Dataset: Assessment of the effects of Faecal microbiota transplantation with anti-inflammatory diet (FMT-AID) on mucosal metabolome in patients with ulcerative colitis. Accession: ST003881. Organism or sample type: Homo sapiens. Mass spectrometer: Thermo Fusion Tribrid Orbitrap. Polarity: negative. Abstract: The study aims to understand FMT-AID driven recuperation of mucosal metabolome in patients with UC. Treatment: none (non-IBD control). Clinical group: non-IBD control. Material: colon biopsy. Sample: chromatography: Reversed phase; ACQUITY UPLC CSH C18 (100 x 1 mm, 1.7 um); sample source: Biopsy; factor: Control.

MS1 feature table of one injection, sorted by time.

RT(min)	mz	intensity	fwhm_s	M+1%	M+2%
12.10	266.919	1.2e4	23	-	-
12.10	116.914	1.2e4	32	-	-
12.10	314.055	1.2e4	39	-	-
12.10	126.979	1.1e4	25	-	-
12.10	257.919	1.1e4	48	-	-
12.10	241.012	1.1e4	57	-	-
12.10	502.860	1.0e4	28	-	-
12.10	414.890	9.7e3	25	-	-
12.10	196.922	9.6e3	28	-	-
12.10	295.609	8.9e3	11	-	-
12.13	378.919	1.1e5	41	8	-
12.13	198.932	4.8e4	36	-	-
12.13	244.972	4.7e4	20	-	-
12.13	185.038	4.4e4	27	-	-
12.13	238.932	3.2e4	57	-	-
12.13	508.877	3.2e4	36	-	-
12.13	287.612	2.5e4	25	-	-
12.13	238.078	2.4e4	25	-	-
12.13	576.864	2.1e4	30	-	-
12.13	294.954	1.9e4	23	-	-
12.13	115.923	1.6e4	32	-	-
12.13	506.196	1.6e4	16	-	-
12.13	452.923	1.4e4	37	-	-
12.13	323.125	1.4e4	28	-	-
12.13	130.961	1.4e4	53	-	-
12.13	134.922	1.4e4	46	-	-
12.13	115.934	1.4e4	57	-	-
12.13	394.892	1.3e4	34	-	-
12.13	216.977	1.1e4	21	-	-
12.13	254.073	1.1e4	20	-	-
12.13	174.930	1.1e4	37	-	-
12.13	368.162	1.0e4	14	-	-
12.13	396.877	8.5e3	18	-	-
12.13	526.849	8.1e3	14	-	-
12.16	202.997	1.0e5	30	17	-
12.16	146.923	6.8e4	25	-	-
12.16	231.052	6.3e4	23	22	-
12.16	267.044	5.6e4	30	29	-
12.16	270.971	3.1e4	23	-	-
12.16	233.057	2.7e4	27	-	-
12.16	262.070	1.4e4	18	-	-
12.16	233.067	1.3e4	32	-	-
12.16	182.900	1.3e4	34	-	-
12.16	362.873	1.2e4	39	-	-
12.16	116.942	1.2e4	75	-	-
12.16	236.026	1.0e4	20	-	-
12.16	259.010	9.9e3	25	-	-
12.16	252.573	9.8e3	9	-	-
12.16	299.919	9.6e3	71	-	-
12.16	174.982	9.2e3	30	-	-
12.19	140.986	1.0e5	50	-	-
12.19	446.906	4.7e4	36	-	-
12.19	242.976	3.1e4	21	-	-
12.19	266.018	2.6e4	27	-	-
12.19	384.936	2.6e4	41	-	-
12.19	306.919	2.3e4	53	-	-
12.19	234.912	1.8e4	64	-	-
12.19	266.053	1.4e4	23	-	-
12.19	370.887	1.1e4	34	-	-
12.19	327.921	1.1e4	30	-	-
12.19	181.977	7.9e3	9	-	-
12.19	334.907	7.3e3	12	-	-
12.22	152.978	7.8e4	64	-	-
12.22	166.924	5.3e4	76	-	-
12.22	192.993	5.0e4	27	-	-
12.22	266.036	4.7e4	25	29	-
12.22	224.062	2.6e4	23	-	-
12.22	280.938	1.6e4	44	-	-
12.22	188.903	1.4e4	39	-	-
12.22	202.961	1.3e4	41	-	-
12.22	374.907	1.3e4	41	-	-
12.22	251.031	1.1e4	23	-	-
12.22	254.054	1.0e4	28	-	-
12.22	240.081	1.0e4	68	-	-
12.22	430.860	9.7e3	25	-	-
12.22	203.995	9.3e3	21	-	-
12.22	178.963	9.2e3	30	-	-
12.22	164.998	8.8e3	14	-	-
12.22	122.975	8.2e3	18	-	-
12.25	248.073	1.4e4	28	-	-
12.25	197.022	9.6e3	68	-	-
12.25	208.922	8.8e3	7	-	-
12.28	300.902	3.9e4	50	-	-
12.28	204.957	2.0e4	39	-	-
12.28	258.020	1.8e4	23	-	-
12.28	253.919	1.4e4	52	-	-
12.28	302.899	1.4e4	57	-	-
12.28	436.877	1.3e4	36	-	-
12.28	320.953	1.3e4	20	-	-
12.28	339.878	1.0e4	34	-	-
12.28	498.848	9.5e3	20	-	-
12.30	228.960	3.5e4	48	-	-
12.30	368.890	3.2e4	41	-	-
12.30	284.878	1.5e4	25	-	-
12.30	240.929	1.2e4	62	-	-
12.30	174.002	1.1e4	53	-	-
12.30	201.906	1.0e4	57	-	-
12.30	504.865	8.8e3	20	-	-
12.30	336.856	8.5e3	39	-	-
12.33	215.922	7.6e4	27	-	-
12.33	104.954	5.6e4	78	-	-
12.33	91.013	3.1e4	9	-	-
12.33	121.944	2.4e4	57	-	-
12.33	150.983	2.1e4	41	-	-
12.33	185.911	2.0e4	32	-	-
12.33	323.029	1.8e4	52	-	-
12.33	136.863	1.4e4	18	-	-
12.33	226.996	1.4e4	68	-	-
12.33	216.922	1.0e4	16	-	-
12.33	299.924	9.5e3	32	-	-
12.36	232.915	5.6e4	68	-	-
12.36	514.893	2.2e4	39	-	-
12.36	207.968	2.0e4	37	-	-
12.36	289.934	1.9e4	57	-	-
12.36	235.858	1.1e4	32	-	-
12.36	438.567	1.1e4	44	-	-
12.36	644.852	7.7e3	23	-	-
12.36	185.916	6.3e3	12	-	-
12.39	138.980	2.6e4	75	-	-
12.39	306.938	1.9e4	43	-	-
12.39	329.849	1.5e4	32	-	-
12.39	294.885	1.5e4	59	-	-
12.39	346.056	1.5e4	50	-	-
12.39	243.890	1.2e4	41	-	-
12.39	351.905	1.2e4	48	-	-
12.39	314.874	1.1e4	50	-	-
12.39	282.029	9.0e3	23	-	-
12.42	136.964	2.0e4	69	-	-
12.42	281.864	1.0e4	46	-	-
12.42	195.953	8.4e3	27	-	-
12.42	89.015	8.4e3	16	-	-
12.42	180.067	7.1e3	21	-	-
12.45	119.947	6.9e4	68	-	-
12.45	174.887	2.2e4	62	-	-
12.45	271.929	1.8e4	39	-	-
12.45	279.867	1.3e4	48	-	-
12.45	280.104	8.0e3	12	-	-
12.48	199.001	1.7e4	87	-	-
12.48	146.983	1.2e4	75	-	-
12.48	132.012	8.4e3	14	-	-
12.48	331.846	8.2e3	27	-	-
12.48	784.151	7.7e3	16	-	-
12.48	261.939	7.2e3	34	-	-
12.48	223.951	6.9e3	14	-	-
12.48	229.012	6.9e3	14	-	-
12.51	91.013	3.4e4	12	-	-
12.51	119.907	3.0e4	77	-	-
12.51	219.952	2.6e4	62	-	-
12.51	92.928	2.2e4	55	-	-
12.51	90.995	1.9e4	11	-	-
12.51	203.886	1.7e4	50	-	-
12.51	121.904	1.1e4	68	-	-
12.51	136.910	7.3e3	23	-	-
12.54	233.861	1.6e4	30	-	-
12.57	131.951	9.3e3	50	-	-
12.57	188.933	6.5e3	16	-	-
12.60	211.918	5.0e4	50	-	-
12.60	201.889	2.9e4	43	-	-
12.60	322.114	2.3e4	94	-	-
12.60	193.952	1.9e4	66	-	-
12.60	126.881	9.2e3	66	-	-
12.60	157.863	9.0e3	12	-	-
12.60	281.854	7.3e3	44	-	-
12.63	547.958	2.8e4	27	-	-
12.63	136.863	2.5e4	16	-	-
12.63	222.950	1.6e4	75	-	-
12.63	127.870	1.2e4	55	-	-
12.63	271.835	9.6e3	32	-	-
12.63	136.932	8.3e3	16	-	-
12.63	118.051	6.6e3	12	-	-
12.66	134.894	1.2e5	71	-	-
12.66	265.851	8.2e4	60	-	-
12.66	132.868	8.0e4	70	-	-
12.66	219.845	6.6e4	62	-	-
12.66	205.840	5.1e4	52	-	-
12.66	134.865	4.3e4	64	-	-
12.66	269.845	1.2e4	55	-	-
12.66	154.898	1.0e4	53	-	-
12.66	222.947	9.8e3	37	-	-
12.66	211.061	9.1e3	36	-	-
12.66	208.934	7.4e3	16	-	-
12.66	176.884	7.3e3	12	-	-
12.69	317.830	3.0e4	57	-	-
12.69	177.957	2.9e4	71	-	-
12.69	94.925	1.7e4	55	-	-
12.69	213.915	1.6e4	48	-	-
12.69	189.871	1.0e4	52	-	-
12.69	164.836	1.0e4	61	-	-
12.69	223.840	9.2e3	20	-	-
12.69	163.061	6.4e3	9	-	-
12.69	427.859	6.1e3	7	-	-
12.72	257.819	7.1e4	53	-	-
12.72	315.833	3.6e4	59	-	-
12.72	91.013	3.3e4	16	-	-
12.72	259.816	2.6e4	53	-	-
12.72	153.868	1.6e4	52	-	-
12.72	314.024	1.1e4	50	-	-
12.72	269.838	1.0e4	37	-	-
12.72	226.065	8.0e3	23	-	-
12.75	267.848	5.6e4	57	-	-
